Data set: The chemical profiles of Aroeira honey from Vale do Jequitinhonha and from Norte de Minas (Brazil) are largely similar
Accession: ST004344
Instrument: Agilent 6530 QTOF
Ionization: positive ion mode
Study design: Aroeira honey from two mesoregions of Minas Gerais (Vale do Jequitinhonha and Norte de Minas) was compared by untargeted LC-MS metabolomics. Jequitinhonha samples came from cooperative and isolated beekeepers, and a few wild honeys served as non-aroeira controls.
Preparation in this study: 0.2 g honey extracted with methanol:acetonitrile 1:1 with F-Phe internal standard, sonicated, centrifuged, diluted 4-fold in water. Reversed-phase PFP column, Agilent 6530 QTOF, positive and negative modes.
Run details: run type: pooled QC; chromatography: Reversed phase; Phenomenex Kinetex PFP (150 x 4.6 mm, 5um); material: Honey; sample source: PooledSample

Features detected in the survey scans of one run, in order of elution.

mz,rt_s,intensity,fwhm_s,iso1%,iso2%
202.107,405,2.7e3,4,-,-
184.097,405,2.1e3,4,-,-
128.951,406,1.9e3,16,-,-
140.955,406,1.7e3,8,-,-
150.112,406,1.6e3,30,-,-
315.154,406,1.3e3,8,-,-
247.114,406,1.1e3,13,-,-
154.975,407,1.1e3,10,-,-
393.203,407,2.5e3,3,-,-
405.161,407,1.2e3,4,-,-
116.931,407,1.2e3,16,-,-
446.202,408,3.6e3,5,25,-
354.156,408,2.1e3,4,-,-
322.128,408,1.3e3,4,-,-
138.090,408,1.2e3,5,-,-
141.002,409,2.2e3,48,-,-
179.088,409,1.7e3,7,-,-
170.996,409,1.3e3,10,-,-
134.097,409,2.1e3,5,-,-
193.929,409,1.4e3,16,-,-
166.959,410,1.4e3,30,-,-
409.160,410,1.2e3,4,-,-
316.995,410,1.3e3,12,-,-
230.128,411,3.0e3,4,-,-
274.118,411,2.6e3,6,-,-
329.172,411,2.4e3,10,-,-
342.107,411,2.3e3,4,-,-
304.126,411,1.8e3,4,-,-
152.903,411,2.6e3,37,-,-
156.077,411,2.0e3,4,-,-
258.122,411,1.4e3,4,-,-
142.946,411,1.4e3,7,-,-
227.127,411,1.2e3,6,-,-
256.110,412,1.3e3,4,-,-
125.023,412,1.5e3,6,-,-
191.118,413,3.8e3,4,-,-
173.108,413,2.7e3,4,-,-
123.117,413,1.3e3,13,-,-
134.062,413,1.2e3,7,-,-
298.129,414,3.9e3,7,22,-
132.044,414,3.8e3,12,-,-
188.071,414,2.1e3,5,-,-
230.081,414,1.7e3,3,-,-
262.108,414,1.3e3,11,-,-
389.131,414,1.2e3,4,-,-
157.079,414,1.2e3,6,-,-
124.962,414,1.1e3,37,-,-
118.065,415,1.7e3,5,-,-
205.098,415,1.7e3,4,-,-
247.109,415,1.6e3,5,-,-
192.064,415,1.3e3,6,-,-
127.073,415,1.1e3,8,-,-
136.075,415,4.1e3,5,-,-
161.063,415,1.5e3,11,-,-
313.126,415,1.1e3,6,-,-
149.057,416,2.0e3,5,-,-
174.055,416,1.4e3,4,-,-
114.066,416,1.4e3,22,-,-
231.086,416,1.3e3,9,-,-
120.045,416,1.3e3,4,-,-
338.340,416,1.2e3,3,-,-
148.039,416,1.1e3,4,-,-
111.045,416,1.1e3,18,-,-
158.060,416,4.8e3,12,-,-
194.118,416,2.6e3,4,-,-
273.186,416,1.3e3,6,-,-
126.968,416,1.2e3,8,-,-
116.930,417,1.4e3,14,-,-
142.950,417,1.1e3,15,-,-
231.082,417,1.1e3,12,-,-
162.130,417,1.6e3,13,-,-
401.195,417,1.4e3,5,-,-
339.154,417,1.3e3,16,-,-
341.120,418,1.5e3,4,-,-
207.033,418,1.5e3,5,-,-
363.115,418,1.4e3,4,-,-
140.954,418,1.3e3,9,-,-
265.024,418,1.3e3,30,-,-
311.074,418,2.8e3,7,-,-
107.073,418,1.8e3,11,-,-
204.103,419,1.3e3,9,-,-
141.958,419,1.2e3,20,-,-
122.055,419,1.1e3,14,-,-
175.921,419,1.6e3,7,-,-
250.106,419,1.2e3,3,-,-
223.062,419,1.1e3,16,-,-
146.060,420,3.2e3,4,-,-
294.133,420,1.7e3,12,-,-
393.296,420,1.4e3,20,-,-
102.944,420,1.2e3,10,-,-
349.179,420,1.1e3,5,-,-
193.930,421,1.4e3,7,-,-
227.126,421,1.8e3,5,-,-
221.093,422,3.4e3,12,-,-
121.029,422,2.6e3,24,-,-
120.953,422,2.3e3,57,-,-
234.149,422,2.1e3,22,-,-
116.071,422,1.3e3,8,-,-
333.146,422,1.2e3,6,-,-
133.927,423,1.7e3,38,-,-
139.039,423,1.4e3,8,-,-
141.958,423,1.2e3,18,-,-
326.158,423,1.1e3,5,-,-
315.157,423,1.4e3,22,-,-
196.097,424,1.2e3,4,-,-
160.110,424,1.1e3,9,-,-
252.123,424,1.1e3,4,-,-
132.102,424,1.6e3,30,-,-
393.301,424,1.4e3,4,-,-
279.159,424,1.2e3,15,-,-
154.975,424,1.1e3,13,-,-
206.116,425,1.4e3,6,-,-
317.115,425,1.5e3,5,-,-
260.092,426,1.8e3,6,-,-
134.893,426,1.8e3,40,-,-
126.965,426,1.2e3,17,-,-
289.154,427,3.4e3,4,19,-
138.964,427,1.5e3,38,-,-
290.157,427,1.3e3,4,-,-
133.083,427,1.1e3,6,-,-
132.081,428,4.7e3,5,-,-
447.205,428,1.2e3,12,-,-
100.957,428,1.6e3,44,-,-
108.044,428,1.2e3,3,-,-
501.157,429,1.9e3,4,-,-
309.095,429,2.2e3,5,-,-
244.940,429,2.1e3,5,-,-
512.372,429,1.9e3,4,33,-
309.124,429,1.5e3,18,-,-
176.070,429,1.3e3,8,-,-
134.095,429,1.1e3,6,-,-
107.050,430,2.9e3,5,-,-
123.099,430,2.2e3,11,-,-
136.076,430,1.2e3,9,-,-
276.123,430,4.1e3,4,-,-
145.074,430,1.8e3,3,-,-
306.133,430,1.4e3,11,-,-
371.122,430,1.3e3,3,-,-
139.039,431,1.2e3,7,-,-
144.080,431,1.1e3,11,-,-
121.030,431,2.4e3,9,-,-
484.253,431,1.6e3,6,29,-
145.077,431,1.4e3,4,-,-
339.106,432,2.0e3,14,-,-
140.954,432,1.5e3,4,-,-
446.202,432,2.9e3,13,-,-
240.942,433,3.2e3,325,-,-
345.108,433,1.4e3,3,-,-
391.189,433,1.5e3,4,-,-
135.044,433,1.2e3,29,-,-
231.084,433,1.2e3,10,-,-
391.184,434,2.1e3,4,-,-
122.968,434,1.9e3,8,-,-
268.143,435,2.0e3,8,-,-
150.112,435,1.8e3,6,-,-
161.062,435,1.4e3,8,-,-
441.802,435,1.2e3,11,41,-
173.107,436,3.2e3,9,-,-
268.145,436,1.7e3,13,-,-
193.929,436,1.4e3,10,-,-
309.058,436,4.0e3,5,-,-
123.117,436,1.7e3,22,-,-
292.122,436,1.2e3,6,-,-
289.123,436,1.2e3,4,-,-
134.097,437,1.6e3,18,-,-
288.125,437,1.4e3,5,-,-
289.097,437,1.4e3,5,-,-
233.136,437,1.3e3,18,-,-
194.118,437,2.3e3,8,-,-
192.103,437,2.2e3,6,-,-
133.053,438,2.1e3,6,-,-
247.108,438,1.3e3,4,-,-
149.060,438,2.4e3,9,-,-
166.087,438,1.5e3,5,-,-
501.158,438,1.3e3,5,-,-
140.957,439,1.5e3,28,-,-
265.023,439,1.3e3,20,-,-
160.076,439,4.4e3,4,-,-
395.182,439,1.4e3,6,-,-
398.145,439,1.1e3,20,-,-
319.165,439,1.1e3,3,-,-
156.138,439,1.1e3,7,-,-
191.118,440,2.6e3,3,-,-
146.060,440,1.6e3,5,-,-
123.100,440,1.5e3,7,-,-
200.091,440,1.3e3,5,-,-
154.086,440,3.6e3,5,14,-
109.045,440,2.8e3,4,-,-
125.076,440,1.4e3,3,-,-
208.133,441,3.1e3,5,-,-
117.057,441,2.9e3,7,-,-
142.086,441,2.0e3,4,-,-
108.081,441,1.2e3,11,-,-
146.098,441,1.1e3,7,-,-
313.126,441,1.1e3,12,-,-
167.050,441,4.3e3,4,-,-
101.039,441,3.4e3,4,-,-
111.060,441,2.5e3,5,-,-
150.114,441,1.7e3,5,-,-
123.060,442,2.8e3,4,-,-
389.178,442,2.1e3,6,-,-
223.133,442,2.0e3,5,-,-
135.079,442,1.8e3,3,-,-
137.062,442,1.4e3,6,-,-
241.144,442,1.4e3,6,-,-
107.086,442,1.2e3,9,-,-
292.120,443,1.2e3,12,-,-
128.143,444,2.9e3,23,-,-
122.966,444,1.2e3,4,-,-
222.108,444,1.2e3,6,-,-
258.170,444,2.0e3,17,-,-
248.129,444,1.4e3,5,-,-
509.176,444,1.4e3,4,33,-
145.078,445,1.7e3,5,-,-
334.140,445,1.7e3,4,-,-
467.204,445,1.5e3,5,-,-
137.965,445,1.2e3,12,-,-
131.071,445,1.1e3,6,-,-
316.126,445,1.5e3,4,-,-
351.079,445,1.2e3,11,-,-
305.113,446,1.6e3,3,-,-
176.072,446,1.4e3,22,-,-
173.109,446,1.3e3,7,-,-
414.269,446,1.2e3,26,-,-
312.233,446,1.1e3,7,-,-
128.951,446,2.0e3,39,-,-
135.053,446,1.6e3,4,-,-
133.063,446,1.3e3,5,-,-
126.966,446,1.2e3,5,-,-
333.105,447,2.5e3,30,-,-
234.148,447,2.3e3,25,-,-
310.094,447,2.3e3,15,-,-
138.963,447,1.2e3,18,-,-
154.050,448,3.2e3,4,-,-
393.297,448,1.7e3,21,-,-
395.182,448,2.8e3,4,-,-
116.931,448,1.3e3,11,-,-
154.975,448,1.1e3,18,-,-
159.066,449,2.5e3,5,-,-
107.073,449,2.5e3,32,-,-
222.113,449,1.8e3,7,-,-
319.164,449,1.2e3,3,-,-
261.132,450,1.2e3,6,-,-
190.086,450,2.7e3,29,-,-
311.075,450,2.6e3,5,-,-
166.959,450,1.5e3,21,-,-
100.954,450,1.3e3,5,-,-
245.084,450,1.2e3,3,-,-
322.128,451,2.5e3,5,27,-
185.110,451,1.8e3,30,-,-
303.145,451,1.5e3,8,-,-
311.134,451,1.4e3,9,-,-
207.032,451,1.1e3,26,-,-
300.179,452,1.9e3,4,-,-
273.184,452,1.4e3,6,-,-
122.056,452,1.2e3,8,-,-
135.043,452,1.2e3,7,-,-
322.201,452,4.6e3,6,-,-
149.058,452,2.4e3,18,-,-
308.111,452,2.0e3,5,-,-
194.117,452,1.5e3,8,-,-
189.077,452,1.4e3,5,-,-
317.117,452,1.2e3,4,-,-
218.931,452,1.1e3,7,-,-
112.955,453,1.7e3,28,-,-
148.112,453,1.2e3,3,-,-
441.800,453,1.2e3,25,-,-
146.060,453,4.6e3,4,15,-
308.115,453,1.8e3,4,-,-
365.104,453,1.5e3,16,-,-
279.159,453,1.1e3,14,-,-
225.111,453,1.1e3,4,-,-
446.799,453,1.1e3,4,-,-
313.128,454,3.4e3,8,32,-
323.205,454,1.4e3,5,-,-
368.106,454,1.1e3,6,-,-
382.147,454,2.3e3,29,-,-
100.933,454,1.7e3,34,-,-
383.075,454,1.4e3,5,-,-
128.071,455,2.8e3,4,-,-
521.206,455,3.0e3,7,20,-
137.060,455,2.9e3,5,-,-
545.127,455,2.4e3,2,-,-
165.055,455,2.4e3,3,-,-
140.953,455,1.6e3,4,-,-
144.101,455,1.4e3,6,-,-
170.995,455,1.4e3,38,-,-
327.106,455,1.2e3,5,-,-
243.941,455,1.1e3,19,-,-
158.997,455,1.1e3,5,-,-
502.191,456,2.5e3,10,-,-
110.975,456,2.3e3,25,-,-
281.101,456,1.7e3,5,-,-
109.065,456,1.5e3,7,-,-
391.196,456,1.2e3,3,-,-
542.184,456,1.1e3,5,-,-
136.076,456,4.4e3,4,-,-
325.271,456,1.1e3,13,-,-
273.181,456,1.1e3,4,-,-
365.109,457,1.4e3,10,-,-
313.176,457,1.1e3,13,-,-
234.149,458,2.1e3,24,-,-
284.148,458,1.8e3,6,-,-
134.096,458,1.1e3,9,-,-
121.029,458,2.8e3,15,-,-
202.088,458,1.8e3,4,-,-
120.907,458,1.2e3,15,-,-
227.123,459,1.4e3,5,-,-
138.965,459,1.1e3,7,-,-
298.097,459,1.1e3,4,-,-
141.003,459,2.0e3,31,-,-
311.138,459,1.3e3,16,-,-
141.958,460,1.3e3,23,-,-
291.134,460,3.8e3,4,-,-
398.179,460,2.1e3,3,-,-
334.125,461,1.8e3,2,-,-
323.077,461,1.2e3,5,-,-
302.190,461,1.1e3,6,-,-
150.091,461,1.3e3,12,-,-
320.112,461,1.2e3,5,-,-
243.941,461,1.1e3,28,-,-
153.139,462,3.4e3,46,-,-
208.097,462,1.7e3,9,-,-
160.111,462,1.4e3,8,-,-
396.098,462,1.2e3,10,-,-
334.129,462,3.0e3,4,-,-
196.097,462,2.6e3,11,-,-
100.931,462,1.7e3,4,-,-
201.125,462,1.1e3,9,-,-
402.114,463,1.6e3,10,-,-
264.127,463,1.1e3,14,-,-
162.091,463,1.6e3,10,-,-
312.144,464,3.1e3,11,-,-
389.178,464,2.2e3,6,-,-
294.134,464,4.7e3,11,23,-
281.136,464,1.4e3,4,-,-
427.163,464,1.3e3,3,-,-
337.137,464,1.1e3,5,-,-
277.100,464,1.1e3,6,-,-
105.035,464,1.1e3,6,-,-
313.146,465,1.1e3,4,-,-
154.976,465,1.2e3,9,-,-
216.979,466,1.1e3,22,-,-
290.159,467,3.6e3,9,-,-
309.098,467,3.2e3,9,33,-
308.169,467,1.7e3,4,-,-
152.981,467,1.4e3,58,-,-
363.119,467,1.1e3,8,-,-
360.156,468,2.6e3,11,-,-
320.186,468,1.5e3,6,-,-
116.070,468,1.5e3,4,-,-
146.060,468,2.1e3,6,-,-
376.080,468,1.5e3,4,-,-
201.105,468,1.5e3,4,-,-
225.108,468,1.4e3,5,-,-
313.178,468,1.2e3,10,-,-
144.099,468,1.1e3,5,-,-
312.235,468,1.1e3,5,-,-
341.195,468,1.1e3,7,-,-
247.108,469,3.6e3,4,-,-
265.025,469,1.2e3,7,-,-
170.998,469,1.5e3,8,-,-
234.112,469,1.4e3,5,-,-
264.122,470,1.4e3,6,-,-
167.035,470,1.4e3,7,-,-
138.964,470,1.3e3,34,-,-
146.097,470,1.2e3,12,-,-
151.111,471,1.2e3,6,-,-
188.108,471,1.1e3,7,-,-
253.108,471,1.1e3,4,-,-
275.110,471,2.7e3,12,-,-
105.033,471,1.7e3,10,-,-
353.302,471,1.5e3,16,-,-
123.099,471,1.4e3,26,-,-
279.160,472,1.7e3,15,-,-
289.093,472,1.3e3,8,-,-
124.041,472,1.1e3,8,-,-
157.076,472,4.5e3,5,-,-
303.170,472,2.0e3,3,-,-
158.060,472,1.9e3,9,-,-
134.895,472,1.7e3,7,-,-
109.102,472,1.5e3,9,-,-
245.080,472,1.5e3,4,-,-
303.145,472,1.4e3,14,-,-
255.269,472,1.2e3,8,-,-
379.284,472,1.2e3,9,-,-
145.123,472,1.2e3,5,-,-
277.180,472,1.2e3,12,-,-
271.204,472,1.1e3,6,-,-
273.219,472,1.1e3,7,-,-
143.035,473,1.4e3,6,-,-
579.295,473,1.1e3,8,-,-
204.102,473,1.5e3,5,-,-
311.137,473,1.5e3,13,-,-
261.046,473,1.4e3,8,-,-
175.919,473,1.2e3,17,-,-
959.959,474,1.1e3,5,-,-
273.185,475,2.1e3,14,-,-
338.142,475,1.3e3,5,-,-
124.963,475,1.2e3,11,-,-
